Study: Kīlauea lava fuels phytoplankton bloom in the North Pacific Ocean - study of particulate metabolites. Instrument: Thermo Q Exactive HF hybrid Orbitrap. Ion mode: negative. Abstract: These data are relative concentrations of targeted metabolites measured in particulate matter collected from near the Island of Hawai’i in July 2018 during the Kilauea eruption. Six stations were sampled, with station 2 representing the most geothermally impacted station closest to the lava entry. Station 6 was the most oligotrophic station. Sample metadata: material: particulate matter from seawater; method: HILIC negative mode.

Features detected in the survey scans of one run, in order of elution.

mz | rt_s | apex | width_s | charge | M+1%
111.9742 | 253 | 6.5e4 | 7 | - | -
281.2489 | 254 | 1.1e5 | 23 | - | -
238.1088 | 254 | 9.0e4 | 32 | - | -
206.1629 | 254 | 7.6e4 | 10 | - | -
109.0397 | 256 | 9.7e4 | 8 | - | -
110.9569 | 256 | 7.3e4 | 7 | - | -
426.8394 | 257 | 8.9e4 | 9 | - | -
60.8695 | 258 | 3.4e5 | 15 | - | -
61.0170 | 258 | 2.2e5 | 24 | - | -
107.0352 | 258 | 1.6e5 | 7 | - | -
122.0238 | 258 | 1.1e5 | 22 | - | -
249.0984 | 258 | 6.2e4 | 11 | - | -
238.8700 | 258 | 6.0e4 | 6 | - | -
129.0912 | 259 | 8.3e4 | 32 | - | -
310.9029 | 259 | 6.1e4 | 7 | - | -
61.0271 | 260 | 1.8e5 | 13 | - | -
280.2649 | 260 | 9.4e4 | 138 | - | -
60.9740 | 261 | 1.4e5 | 44 | - | -
239.1131 | 261 | 6.7e4 | 16 | - | -
212.9377 | 261 | 6.3e4 | 6 | - | -
137.0263 | 261 | 6.0e4 | 11 | - | -
61.0046 | 264 | 1.1e5 | 14 | - | -
411.0906 | 264 | 9.6e4 | 6 | - | -
129.0548 | 264 | 7.0e4 | 13 | - | -
146.0240 | 264 | 5.1e4 | 7 | - | -
302.0666 | 265 | 1.8e5 | 23 | - | -
60.9571 | 265 | 1.6e5 | 10 | - | -
72.9920 | 265 | 8.3e4 | 19 | - | -
124.9904 | 265 | 8.0e4 | 16 | - | -
211.2819 | 265 | 7.3e4 | 16 | - | -
101.0233 | 265 | 5.4e4 | 7 | - | -
132.8669 | 266 | 6.6e4 | 12 | - | -
266.0898 | 267 | 8.2e4 | 9 | - | -
106.0400 | 268 | 3.3e5 | 5 | - | -
227.7521 | 269 | 9.3e4 | 7 | - | -
258.1463 | 269 | 5.5e4 | 10 | - | -
117.0911 | 270 | 7.7e4 | 17 | - | -
61.0359 | 271 | 1.6e5 | 22 | - | -
137.0267 | 271 | 6.4e4 | 16 | - | -
105.9349 | 271 | 5.9e4 | 15 | - | -
61.0094 | 272 | 1.3e5 | 63 | - | -
60.8695 | 272 | 2.7e5 | 7 | - | -
235.1214 | 272 | 1.2e5 | 20 | - | -
87.0076 | 272 | 1.0e5 | 32 | - | -
156.9958 | 272 | 6.9e4 | 7 | - | -
94.0287 | 272 | 6.8e4 | 14 | - | -
112.9982 | 274 | 9.8e4 | 19 | - | -
238.1088 | 274 | 7.8e4 | 13 | - | -
156.9433 | 274 | 7.1e4 | 18 | - | -
148.1124 | 274 | 7.0e4 | 11 | - | -
212.1332 | 274 | 5.9e4 | 11 | - | -
155.9462 | 275 | 1.5e5 | 17 | - | -
366.0359 | 275 | 9.8e4 | 49 | - | -
274.0939 | 275 | 8.7e4 | 14 | - | -
281.2489 | 275 | 7.4e4 | 12 | - | -
135.0435 | 275 | 7.4e4 | 25 | - | -
192.9110 | 276 | 1.0e5 | 14 | - | -
196.9024 | 276 | 7.2e4 | 7 | - | -
132.9833 | 276 | 5.1e4 | 5 | - | -
83.0239 | 277 | 3.0e5 | 4 | - | -
473.2836 | 277 | 1.3e5 | 38 | - | -
199.1699 | 277 | 1.2e5 | 120 | - | -
312.0957 | 278 | 7.7e4 | 20 | - | -
135.0497 | 279 | 1.9e5 | 21 | - | -
250.1452 | 280 | 7.6e4 | 9 | - | -
164.0016 | 281 | 2.0e5 | 20 | - | -
115.0391 | 282 | 1.9e5 | 14 | - | -
171.0294 | 282 | 1.3e5 | 14 | - | -
117.0183 | 282 | 7.8e4 | 10 | - | -
109.0397 | 283 | 2.3e5 | 13 | - | -
91.0290 | 283 | 1.6e5 | 6 | - | -
60.9670 | 283 | 8.0e4 | 9 | - | -
112.9846 | 283 | 5.6e4 | 7 | - | -
60.9747 | 284 | 9.1e4 | 7 | - | -
239.1130 | 284 | 6.2e4 | 9 | - | -
227.7482 | 285 | 1.3e5 | 20 | - | -
60.9737 | 285 | 1.2e5 | 19 | - | -
84.0079 | 285 | 8.5e4 | 23 | - | -
117.0910 | 285 | 5.5e4 | 8 | - | -
60.9566 | 286 | 2.1e5 | 47 | - | -
212.8726 | 286 | 6.6e4 | 14 | - | -
274.0939 | 287 | 1.4e5 | 12 | - | -
338.9098 | 287 | 6.1e4 | 12 | - | -
76.9902 | 287 | 6.0e4 | 9 | - | -
61.0274 | 288 | 1.9e5 | 20 | - | -
74.9896 | 288 | 1.8e5 | 15 | - | -
217.1193 | 288 | 1.5e5 | 57 | - | -
138.0188 | 288 | 1.1e5 | 72 | - | -
60.9787 | 289 | 9.3e4 | 14 | - | -
75.9934 | 289 | 8.8e4 | 7 | - | -
196.0644 | 289 | 8.4e4 | 9 | - | -
129.0548 | 290 | 7.0e4 | 16 | - | -
60.9475 | 291 | 1.9e5 | 18 | - | -
156.9434 | 291 | 7.3e4 | 25 | - | -
293.1765 | 292 | 1.8e5 | 63 | - | -
60.9668 | 292 | 1.2e5 | 15 | - | -
311.1693 | 293 | 8.7e4 | 29 | - | -
211.2817 | 293 | 6.2e4 | 7 | - | -
174.9542 | 294 | 1.4e5 | 42 | - | -
240.8710 | 294 | 1.1e5 | 19 | - | -
192.9110 | 294 | 7.7e4 | 16 | - | -
105.9349 | 295 | 8.7e4 | 8 | - | -
210.9316 | 296 | 1.3e5 | 77 | - | -
227.7508 | 296 | 1.1e5 | 6 | - | -
129.0912 | 296 | 8.1e4 | 64 | - | -
60.9671 | 298 | 1.5e5 | 14 | - | -
156.9958 | 298 | 7.8e4 | 7 | - | -
60.9739 | 299 | 9.8e4 | 22 | - | -
117.0911 | 299 | 8.0e4 | 7 | - | -
72.9919 | 299 | 1.5e5 | 36 | - | -
182.9964 | 299 | 1.3e5 | 17 | - | -
227.7456 | 299 | 1.2e5 | 15 | - | -
124.9905 | 299 | 6.8e4 | 7 | - | -
357.0621 | 300 | 1.0e5 | 13 | - | -
310.9027 | 300 | 9.8e4 | 43 | - | -
113.0235 | 301 | 4.9e4 | 7 | - | -
131.0606 | 302 | 8.9e4 | 33 | - | -
158.0076 | 303 | 3.1e5 | 29 | - | -
232.9248 | 303 | 2.1e5 | 49 | - | -
173.9569 | 303 | 1.9e5 | 56 | - | -
283.6295 | 303 | 1.0e5 | 40 | - | -
74.9926 | 304 | 3.2e5 | 12 | - | -
92.0494 | 304 | 2.0e5 | 24 | - | -
134.8937 | 304 | 1.1e5 | 23 | - | -
185.0034 | 304 | 8.7e4 | 6 | - | -
208.9344 | 305 | 2.1e5 | 27 | - | -
411.0904 | 305 | 9.8e4 | 41 | - | -
238.1087 | 305 | 8.0e4 | 20 | - | -
292.8920 | 306 | 1.2e5 | 35 | - | -
141.0006 | 307 | 2.3e5 | 45 | - | -
164.0348 | 307 | 8.2e4 | 8 | - | -
250.1452 | 307 | 7.3e4 | 4 | - | -
138.0188 | 308 | 1.2e5 | 29 | - | -
76.9902 | 308 | 9.0e4 | 29 | - | -
227.7496 | 309 | 1.3e5 | 23 | - | -
129.0547 | 310 | 7.0e4 | 7 | - | -
239.1131 | 311 | 6.1e4 | 23 | - | -
215.8376 | 312 | 3.1e5 | 11 | - | -
60.9668 | 312 | 1.7e5 | 13 | - | -
438.8080 | 312 | 1.5e5 | 11 | - | -
188.9049 | 312 | 9.5e4 | 6 | - | -
61.0274 | 313 | 2.2e5 | 9 | - | -
318.7377 | 313 | 1.7e5 | 7 | - | -
148.1124 | 313 | 8.5e4 | 13 | - | -
226.8009 | 314 | 1.2e5 | 10 | - | -
217.8359 | 314 | 1.1e5 | 11 | - | -
98.0236 | 314 | 8.5e4 | 15 | - | -
60.8694 | 314 | 3.2e5 | 19 | - | -
73.0283 | 314 | 3.1e5 | 41 | - | -
224.8035 | 314 | 2.1e5 | 8 | - | -
212.9375 | 314 | 8.7e4 | 11 | - | -
211.2816 | 314 | 7.9e4 | 19 | - | -
117.0184 | 318 | 5.0e4 | 7 | - | -
283.6295 | 319 | 9.1e4 | 216 | - | -
212.8726 | 320 | 9.2e4 | 50 | - | -
273.0767 | 321 | 1.9e5 | 14 | - | -
61.0095 | 322 | 1.3e5 | 24 | - | -
348.8699 | 322 | 1.2e5 | 7 | - | -
148.1124 | 322 | 8.6e4 | 17 | - | -
156.9958 | 322 | 7.9e4 | 6 | - | -
63.9914 | 323 | 1.3e5 | 16 | - | -
206.0464 | 323 | 9.6e4 | 14 | - | -
61.0033 | 324 | 1.5e5 | 13 | - | -
60.9784 | 324 | 8.5e4 | 7 | - | -
61.0095 | 325 | 8.8e4 | 5 | - | -
86.0236 | 325 | 7.2e4 | 9 | - | -
313.9316 | 326 | 1.4e5 | 19 | - | -
60.9740 | 326 | 1.3e5 | 14 | - | -
227.7456 | 326 | 1.3e5 | 29 | - | -
250.1452 | 326 | 7.6e4 | 6 | - | -
222.9698 | 326 | 6.5e4 | 7 | - | -
60.9796 | 327 | 1.0e5 | 21 | - | -
338.9101 | 327 | 1.0e5 | 42 | - | -
152.0378 | 327 | 9.5e4 | 13 | - | -
98.0236 | 327 | 7.4e4 | 7 | - | -
233.1547 | 328 | 8.2e4 | 17 | - | -
187.1082 | 328 | 7.9e4 | 6 | - | -
91.0389 | 328 | 1.3e5 | 18 | - | -
105.9349 | 328 | 6.7e4 | 21 | - | -
74.9926 | 329 | 3.3e5 | 30 | - | -
61.0171 | 329 | 2.6e5 | 7 | - | -
132.8669 | 331 | 7.3e4 | 11 | - | -
60.9571 | 332 | 1.7e5 | 26 | - | -
129.0548 | 332 | 5.0e4 | 11 | - | -
61.0270 | 333 | 2.0e5 | 21 | - | -
164.0347 | 333 | 1.3e5 | 64 | - | -
84.0079 | 333 | 1.2e5 | 76 | - | -
426.8394 | 333 | 7.7e4 | 8 | - | -
311.1692 | 334 | 1.0e5 | 33 | - | -
211.2816 | 334 | 8.1e4 | 13 | - | -
157.0116 | 334 | 7.0e4 | 9 | - | -
82.0399 | 334 | 6.2e4 | 9 | - | -
239.1131 | 334 | 5.5e4 | 6 | - | -
117.0911 | 334 | 5.0e4 | 7 | - | -
88.0029 | 336 | 5.8e4 | 9 | - | -
206.1630 | 337 | 6.3e4 | 7 | - | -
117.9277 | 338 | 2.3e5 | 42 | - | -
61.0093 | 338 | 1.1e5 | 12 | - | -
170.0816 | 338 | 9.6e4 | 19 | - | -
128.0344 | 338 | 6.2e4 | 18 | - | -
